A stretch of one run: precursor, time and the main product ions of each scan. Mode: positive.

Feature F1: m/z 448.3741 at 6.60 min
105.042 13
108.016 58
109.021 6
109.073 4
110.033 21
126.029 9
135.055 4
136.015 59
136.050 5
137.018 6
138.031 100
139.036 6
154.027 10
318.309 4
332.324 5
344.318 4
346.302 8
360.317 10
362.334 23
384.257 4
388.313 9
406.326 7

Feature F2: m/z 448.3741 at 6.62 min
105.041 7
108.016 58
110.032 32
126.028 7
136.014 71
138.030 100
139.034 6
154.027 9
154.063 5
156.043 6
257.252 6
332.321 8
339.339 4
344.322 4
346.306 5
360.319 8
362.333 18
363.336 4
377.307 9
388.315 7
389.317 4
406.324 9

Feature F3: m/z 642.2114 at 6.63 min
167.033 7
223.046 26
224.047 7
225.027 12
237.064 83
238.065 14
239.065 9
266.986 9
281.038 16
284.997 46
285.998 9
299.050 47
300.050 12
355.061 100
356.062 32
357.059 20
359.021 28
360.021 9
371.092 17
429.083 10
639.438 11
640.444 26

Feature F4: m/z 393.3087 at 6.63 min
83.054 4
109.073 7
134.073 23
157.078 4
171.094 5
173.076 5
183.098 6
195.099 4
197.115 4
211.132 4
223.131 4
224.139 8
227.127 5
241.144 6
253.144 23
254.147 4
267.160 8
268.169 100
269.173 26
312.315 19
323.250 4
393.309 61

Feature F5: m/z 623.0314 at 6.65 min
289.931 6
331.945 9
351.952 8
373.957 4
393.964 18
413.971 11
415.967 12
455.984 16
457.980 5
475.989 21
477.986 33
540.004 89
541.006 10
558.015 28
609.264 4
623.032 100

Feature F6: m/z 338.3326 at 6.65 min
81.038 3
83.054 3
93.039 3
95.055 4
97.036 3
97.071 4
105.043 2
109.073 2
111.051 4
111.089 2
114.064 3
128.081 3
135.092 3
149.107 3
167.972 100
168.975 11
169.968 8
177.143 3
256.250 17
303.289 2
336.173 6
338.332 6

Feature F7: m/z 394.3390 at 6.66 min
134.072 11
135.075 1
253.145 1
268.169 5
269.173 2
312.317 1
322.243 2
323.250 3
324.256 1
394.340 100

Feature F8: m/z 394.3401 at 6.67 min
134.072 15
135.075 2
253.145 1
268.169 3
269.173 1
312.316 1
322.244 2
323.250 3
324.253 1
394.340 100

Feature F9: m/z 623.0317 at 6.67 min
289.931 5
331.944 9
351.952 6
373.956 4
393.964 17
413.971 11
415.965 9
455.983 14
457.978 5
475.990 17
477.986 29
540.004 79
541.007 9
558.015 27
620.610 4
623.031 100

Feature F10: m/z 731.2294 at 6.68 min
311.247 13
591.295 13
609.148 9
650.311 18
651.197 36
651.314 9
652.199 17
653.197 37
654.196 16
669.173 13
671.172 11
679.193 20
680.198 10
681.189 20
711.219 100
712.221 48
713.218 98
714.221 43
715.225 9
728.646 8
729.227 34
731.227 34

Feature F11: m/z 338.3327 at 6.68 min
72.047 2
83.053 6
85.069 3
93.039 3
95.055 6
97.072 4
100.047 2
121.075 3
134.989 2
135.091 3
139.086 2
149.110 3
163.125 2
167.119 3
167.972 100
168.976 11
169.969 10
256.248 16
296.318 3
303.295 3
336.172 9
338.335 7

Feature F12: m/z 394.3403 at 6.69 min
134.072 15
135.075 1
268.169 1
322.242 2
323.249 3
324.253 1
394.340 100

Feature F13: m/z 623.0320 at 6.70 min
289.932 5
331.944 8
351.951 6
353.947 4
393.964 15
413.971 10
415.966 10
455.982 15
457.978 5
475.989 16
477.985 30
540.004 82
541.007 9
558.015 26
623.032 100

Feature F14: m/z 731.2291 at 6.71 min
591.296 9
609.149 9
611.147 9
637.145 8
650.311 11
651.196 39
652.201 16
653.196 39
654.199 15
669.173 10
671.174 9
679.193 20
680.197 8
681.191 22
682.192 9
711.219 95
712.222 46
713.217 100
714.221 40
715.223 8
729.229 18
731.229 19

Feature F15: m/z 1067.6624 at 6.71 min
210.132 1
224.148 6
225.152 1
262.128 3
376.204 1
438.270 1
474.284 1
503.306 3
504.307 1
616.394 7
617.397 2
618.408 1
1031.684 5
1032.691 4
1033.682 3
1034.689 1
1067.661 100

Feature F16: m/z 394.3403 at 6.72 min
134.072 15
135.075 1
322.243 2
323.250 3
324.254 1
394.340 100

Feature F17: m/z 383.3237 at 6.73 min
69.036 16
81.038 6
95.056 7
97.035 63
98.038 6
107.057 5
109.037 100
109.072 5
110.040 8
111.089 22
123.054 13
145.078 5
147.092 5
161.110 6
171.094 6
185.113 6
253.182 6
271.193 5
298.299 8
299.303 6
381.308 20
383.324 39

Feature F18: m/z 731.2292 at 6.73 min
591.296 9
609.149 8
611.148 9
637.146 8
650.311 14
651.198 39
652.198 18
653.196 38
654.200 14
669.173 10
671.171 10
679.193 21
680.196 10
681.191 21
682.192 9
711.218 99
712.222 45
713.219 100
714.220 43
715.224 9
729.230 17
731.228 18

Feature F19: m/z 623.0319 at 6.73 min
125.966 4
289.931 5
331.945 8
351.951 6
393.964 15
413.972 11
415.966 11
455.983 15
457.979 5
475.989 17
477.986 28
540.004 79
541.007 8
558.014 23
623.032 100

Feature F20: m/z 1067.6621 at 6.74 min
224.148 7
225.151 1
262.130 3
376.202 2
438.272 1
440.263 1
474.290 1
503.307 3
504.314 1
616.393 6
617.399 2
618.395 1
1031.688 6
1032.694 2
1033.684 3
1034.685 1
1067.661 100

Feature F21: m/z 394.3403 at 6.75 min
134.072 16
135.075 2
322.243 2
323.250 3
324.254 1
394.340 100

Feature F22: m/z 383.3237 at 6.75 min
69.036 21
79.022 4
81.038 5
95.055 5
97.035 70
98.039 4
107.057 5
109.037 100
109.074 5
110.040 9
111.089 21
119.058 5
123.054 12
145.078 4
149.109 6
159.095 5
161.110 6
173.112 4
253.180 5
271.193 6
298.300 5
383.324 38

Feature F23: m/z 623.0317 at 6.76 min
289.931 5
331.944 9
351.950 6
353.947 4
373.957 4
393.964 16
395.961 4
413.972 12
415.966 11
455.982 15
457.978 5
475.991 16
477.986 29
540.004 84
541.006 9
558.015 26
620.609 4
623.032 100

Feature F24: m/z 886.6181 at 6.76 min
156.116 2
224.148 28
225.152 3
326.186 3
355.251 2
377.227 3
392.198 1
394.343 4
395.249 1
491.297 11
492.298 3
607.253 3
608.257 1
609.271 3
618.399 7
619.405 2
632.388 65
633.391 23
634.394 5
731.483 7
732.489 4
886.619 100

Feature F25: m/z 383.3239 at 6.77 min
69.036 25
81.037 8
95.055 7
97.035 64
107.056 3
109.037 100
109.074 4
110.040 6
111.089 20
121.075 4
123.055 14
133.076 3
135.092 4
145.077 4
149.110 3
159.094 3
187.129 4
253.179 3
271.194 6
298.297 6
299.306 5
383.324 32

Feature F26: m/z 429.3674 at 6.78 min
135.055 3
137.072 5
149.073 12
151.053 3
159.094 4
163.090 16
165.069 100
166.073 13
173.113 3
175.090 5
177.071 16
187.093 3
191.087 15
201.109 4
205.104 17
206.108 3
219.121 9
233.137 5
275.189 3
396.205 4
401.335 3
429.367 16

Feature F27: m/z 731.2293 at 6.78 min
591.295 6
609.151 11
611.148 8
637.144 7
650.311 7
651.198 39
652.202 16
653.195 34
654.199 14
669.171 10
671.172 10
679.192 25
680.198 9
681.191 19
682.193 8
711.220 99
712.222 43
713.218 100
714.221 41
715.222 9
729.227 8
731.228 9

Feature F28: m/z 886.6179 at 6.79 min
224.148 22
225.151 2
264.144 1
278.123 2
326.185 2
377.231 2
392.201 2
394.338 3
395.244 2
491.296 4
519.300 3
591.262 1
607.251 3
608.256 2
609.275 3
618.398 3
632.388 100
633.392 36
634.395 7
635.395 1
731.492 3
886.622 33

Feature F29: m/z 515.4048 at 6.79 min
105.042 2
193.101 100
194.105 11
235.081 1
237.094 13
238.098 1
471.417 1
496.414 1
512.513 1

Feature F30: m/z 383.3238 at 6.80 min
69.036 25
81.038 11
83.017 4
95.055 6
97.035 76
98.038 7
107.058 3
109.037 100
110.041 7
111.089 25
121.076 4
123.054 12
145.077 4
147.093 5
149.109 5
159.094 4
161.112 5
177.106 3
255.198 4
271.193 6
365.313 4
383.324 35

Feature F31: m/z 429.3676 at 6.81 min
109.073 3
135.055 3
137.072 6
149.073 11
159.094 3
163.090 18
165.069 100
166.073 14
173.111 3
175.091 6
177.071 16
177.107 3
179.085 3
187.091 4
191.087 16
201.110 4
205.105 17
219.122 8
233.137 4
247.153 3
396.204 3
429.367 13

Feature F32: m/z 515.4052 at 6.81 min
95.053 3
105.041 5
119.057 2
133.074 3
147.094 3
165.069 4
193.101 100
194.106 11
218.099 3
234.131 3
235.078 8
237.094 14
299.048 2
496.413 5
497.425 2
498.415 2
512.391 2
512.477 2
512.515 3
513.384 4
513.423 3
513.518 4

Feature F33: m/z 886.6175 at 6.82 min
224.148 11
225.150 1
260.112 2
278.123 1
282.154 1
377.197 1
392.199 2
395.245 2
519.301 3
607.256 2
608.261 1
609.266 2
632.388 100
633.391 38
634.394 8
886.629 7

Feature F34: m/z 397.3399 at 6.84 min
95.055 10
97.036 60
107.056 8
109.037 100
109.073 14
110.041 10
121.076 8
123.053 15
123.090 10
133.075 11
134.072 24
135.089 8
145.080 7
147.093 8
161.109 7
171.095 7
177.108 9
187.129 8
313.241 7
394.340 74
395.343 93
397.339 34

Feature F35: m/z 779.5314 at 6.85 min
223.047 8
224.148 32
225.152 5
284.997 5
299.049 8
355.061 17
356.061 6
357.059 5
359.020 8
371.092 4
420.205 4
454.170 7
458.178 4
490.145 5
492.149 4
495.291 54
496.293 16
497.297 5
776.686 6
777.553 4
777.686 6
779.531 100

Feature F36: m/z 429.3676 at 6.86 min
109.072 3
121.075 3
135.056 4
137.072 5
149.073 12
159.095 2
163.090 19
165.070 100
166.073 12
175.090 6
177.071 18
177.107 3
187.092 3
191.087 17
192.090 2
201.109 4
205.104 16
206.108 2
219.121 8
233.138 5
261.172 3
429.367 14

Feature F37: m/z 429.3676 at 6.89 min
95.056 3
135.055 3
137.071 5
149.072 14
159.095 3
163.089 21
165.070 100
166.073 11
173.075 3
175.090 6
177.071 20
177.107 3
187.092 3
191.087 16
192.091 3
201.108 4
205.104 15
219.120 7
233.139 4
261.172 3
396.204 9
429.367 11

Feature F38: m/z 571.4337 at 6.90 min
105.041 16
107.058 13
109.073 19
119.058 21
121.074 16
133.075 22
145.077 21
169.080 14
171.096 14
183.097 12
200.113 25
205.139 13
260.087 20
261.095 80
262.101 13
303.146 100
304.150 15
380.177 18
485.396 20
532.331 14
568.580 22
569.426 20

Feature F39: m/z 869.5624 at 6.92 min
117.042 2
224.147 13
225.152 5
376.206 1
406.220 1
408.223 1
533.254 30
534.256 12
535.257 3
591.255 4
592.269 38
593.274 100
594.276 35
595.279 6
616.411 2
853.231 6
854.234 2
866.605 2
866.712 1
867.542 3
867.604 3
869.560 97

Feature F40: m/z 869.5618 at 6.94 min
117.044 2
224.148 13
225.150 5
533.252 37
534.256 15
535.257 2
591.259 4
592.267 37
593.275 90
594.279 31
595.286 7
632.388 2
811.163 1
853.233 5
854.222 2
855.228 2
866.546 2
866.602 2
866.716 2
867.420 1
867.607 3
869.562 100

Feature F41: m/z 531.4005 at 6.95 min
105.041 14
107.057 10
109.073 9
119.058 12
121.075 13
133.076 14
145.077 13
147.094 11
157.078 14
159.096 13
171.095 11
175.127 9
183.097 9
191.085 100
192.088 12
197.115 12
209.097 18
253.090 13
253.140 9
444.371 13
528.548 21
529.549 13

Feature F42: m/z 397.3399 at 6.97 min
69.036 14
81.038 7
83.053 9
97.034 61
109.037 100
109.072 8
123.054 10
125.106 8
134.069 12
145.079 10
147.093 14
159.095 7
253.180 10
271.193 9
312.314 23
313.318 13
362.243 12
394.339 31
394.391 8
395.342 59
395.399 11
397.340 46

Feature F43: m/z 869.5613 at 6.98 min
224.149 11
225.153 4
226.155 1
533.253 35
534.257 15
535.262 3
561.257 2
591.258 4
592.268 34
593.275 91
594.279 31
595.280 5
853.222 5
854.221 2
855.220 2
865.605 2
865.680 1
866.590 2
866.672 2
867.412 2
867.570 3
869.562 100

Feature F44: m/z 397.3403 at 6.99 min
69.036 26
79.021 5
81.038 7
83.053 17
93.040 5
95.056 6
97.035 100
109.036 91
123.053 14
134.073 10
147.093 8
149.108 5
157.078 6
271.191 7
312.316 13
313.321 9
362.244 8
394.341 23
394.396 6
395.343 33
395.404 5
397.340 49

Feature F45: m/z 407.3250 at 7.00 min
81.038 9
83.054 8
109.074 8
173.076 6
183.096 4
184.114 5
197.113 4
199.093 5
211.131 5
215.125 7
224.138 5
227.125 5
241.145 4
253.144 19
267.160 11
268.169 100
269.173 27
306.305 9
349.279 4
362.372 22
390.368 9
407.324 79

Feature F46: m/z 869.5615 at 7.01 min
165.105 1
224.147 10
225.149 2
459.223 1
520.238 1
533.254 33
534.257 11
535.254 3
591.258 6
592.268 39
593.274 82
594.279 33
595.279 6
596.295 1
632.382 2
853.224 1
866.421 1
866.592 2
866.667 2
867.584 2
867.678 1
869.562 100

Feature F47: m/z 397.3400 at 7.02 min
69.036 25
83.054 13
95.056 5
97.035 81
105.042 6
109.037 100
109.074 5
110.041 7
119.059 7
123.054 17
125.107 5
134.073 7
147.094 5
163.126 4
271.193 5
312.315 18
313.322 11
394.338 13
394.396 4
395.342 17
395.401 5
397.339 49

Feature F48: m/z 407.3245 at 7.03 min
83.054 10
95.056 5
97.071 5
107.057 6
109.038 5
109.073 7
123.091 6
173.078 5
183.098 7
184.113 16
199.093 5
224.139 9
253.145 13
267.159 5
268.170 100
269.173 25
292.291 10
306.304 14
362.373 32
363.371 7
390.366 19
407.324 64

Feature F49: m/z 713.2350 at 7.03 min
105.041 12
284.996 14
355.059 21
519.239 18
611.163 19
613.165 26
629.553 14
634.314 75
635.321 43
653.217 41
654.219 29
655.211 52
656.209 14
671.186 34
673.189 25
695.307 18
710.629 23
710.677 35
711.518 16
711.612 23
711.668 19
713.235 100

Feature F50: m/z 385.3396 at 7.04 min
81.038 5
95.056 8
97.035 59
98.039 4
107.057 5
109.037 100
109.074 6
110.041 7
123.054 19
123.091 4
133.077 6
135.092 5
145.077 6
147.094 4
149.109 4
159.095 8
163.090 5
173.111 5
177.107 5
185.113 4
367.327 10
385.339 35

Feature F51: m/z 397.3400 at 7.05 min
69.035 20
81.038 5
83.054 14
95.055 6
97.035 75
107.056 5
109.037 100
110.040 7
121.074 4
123.054 10
125.107 5
134.071 4
145.079 4
147.093 5
253.180 5
271.192 6
312.317 10
313.320 5
327.259 4
394.340 10
395.343 11
397.340 53

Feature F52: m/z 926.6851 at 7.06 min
224.148 11
225.150 2
246.132 1
355.247 1
417.292 3
531.365 7
532.370 3
611.242 1
627.237 1
645.228 2
649.244 1
651.284 1
658.467 6
659.468 2
771.552 7
772.561 2
773.559 1
923.539 1
923.649 1
924.536 1
924.664 2
926.686 100

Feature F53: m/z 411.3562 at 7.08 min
81.038 7
95.056 11
97.035 56
97.072 7
109.037 100
109.073 8
110.042 6
123.054 13
123.091 7
133.075 7
135.092 9
147.094 10
149.110 8
159.095 7
161.109 6
163.125 7
175.127 7
269.173 8
408.377 10
409.338 16
409.380 7
411.354 27

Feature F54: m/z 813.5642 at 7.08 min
100.082 1
224.147 8
225.150 1
246.129 1
277.203 1
377.233 1
431.273 6
432.276 1
459.303 3
460.306 1
492.141 1
558.373 3
559.376 2
573.375 11
574.379 3
700.477 4
701.482 3
811.532 1
811.603 1
811.678 1
811.735 1
813.563 100

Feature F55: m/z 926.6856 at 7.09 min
210.132 1
224.148 12
225.152 3
417.292 3
418.296 1
531.366 6
532.367 2
579.219 1
597.235 3
598.233 2
611.252 2
616.394 1
621.273 1
627.239 2
645.235 1
658.465 5
659.478 2
771.551 6
772.556 2
923.662 1
924.670 3
926.686 100

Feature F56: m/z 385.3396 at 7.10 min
81.038 5
95.056 7
97.035 58
107.057 6
109.037 100
109.073 5
110.040 9
121.075 4
123.054 16
123.091 4
133.076 5
135.092 5
145.077 5
147.093 4
149.109 5
159.095 6
163.090 6
173.112 4
177.107 4
255.197 4
367.328 10
385.339 34

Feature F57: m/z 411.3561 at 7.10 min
95.055 9
97.035 78
107.058 7
109.037 100
109.074 7
110.039 7
121.075 7
123.054 18
123.090 6
133.078 9
135.093 9
137.108 6
145.075 6
147.095 8
157.078 7
159.095 6
161.111 7
177.106 8
217.140 6
313.243 9
409.341 13
411.356 35

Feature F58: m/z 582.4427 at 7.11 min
105.041 66
109.073 44
119.059 69
121.074 69
123.092 41
133.076 73
145.077 85
151.088 47
153.104 79
157.079 77
159.095 92
165.107 70
169.080 49
171.095 56
173.111 66
175.127 56
183.097 58
187.129 47
195.097 56
197.114 100
199.131 40
209.115 79

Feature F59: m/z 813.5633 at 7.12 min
105.041 2
117.044 3
224.148 6
355.248 1
431.270 7
432.271 1
445.295 2
456.168 2
459.308 3
492.145 4
558.370 3
573.377 9
574.383 2
587.389 1
700.478 4
701.479 1
811.474 1
811.526 2
811.561 2
811.626 2
811.695 2
813.563 100

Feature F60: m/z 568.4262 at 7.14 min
95.056 26
105.041 35
107.058 26
109.073 100
119.059 42
121.075 37
123.091 23
133.076 39
145.078 61
147.094 36
157.079 44
159.094 40
171.096 35
173.112 23
175.127 31
177.144 25
183.096 24
185.113 29
197.114 37
209.115 27
221.136 23
287.126 28

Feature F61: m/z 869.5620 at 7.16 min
210.132 1
224.146 4
459.213 1
520.245 1
533.252 30
534.256 10
535.254 3
561.248 1
591.261 14
592.267 32
593.275 81
594.279 30
595.283 6
866.616 1
867.581 2
869.562 100

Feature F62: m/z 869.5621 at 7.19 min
224.147 4
225.152 1
531.241 1
533.253 30
534.257 11
535.256 2
561.240 1
591.258 15
592.267 35
593.275 76
594.280 28
595.283 6
596.285 1
866.584 1
867.582 1
869.562 100

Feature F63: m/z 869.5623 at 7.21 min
224.150 5
225.151 1
531.232 1
533.253 30
534.256 10
535.263 2
591.258 16
592.266 33
593.275 82
594.278 28
595.280 5
867.555 2
869.562 100

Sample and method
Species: Moorena bouillonii
MS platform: impact HD
Latitude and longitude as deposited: 13.44 N, 144.63 E
Extract: dichloromethane-methanol (2:1)
Shrimp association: shrimp
Material: cyanobacterial biomass
Setting: Guam
Study: Moorena bouillonii extracts
Keywords: Cyanobacterium, Moorena bouillonii
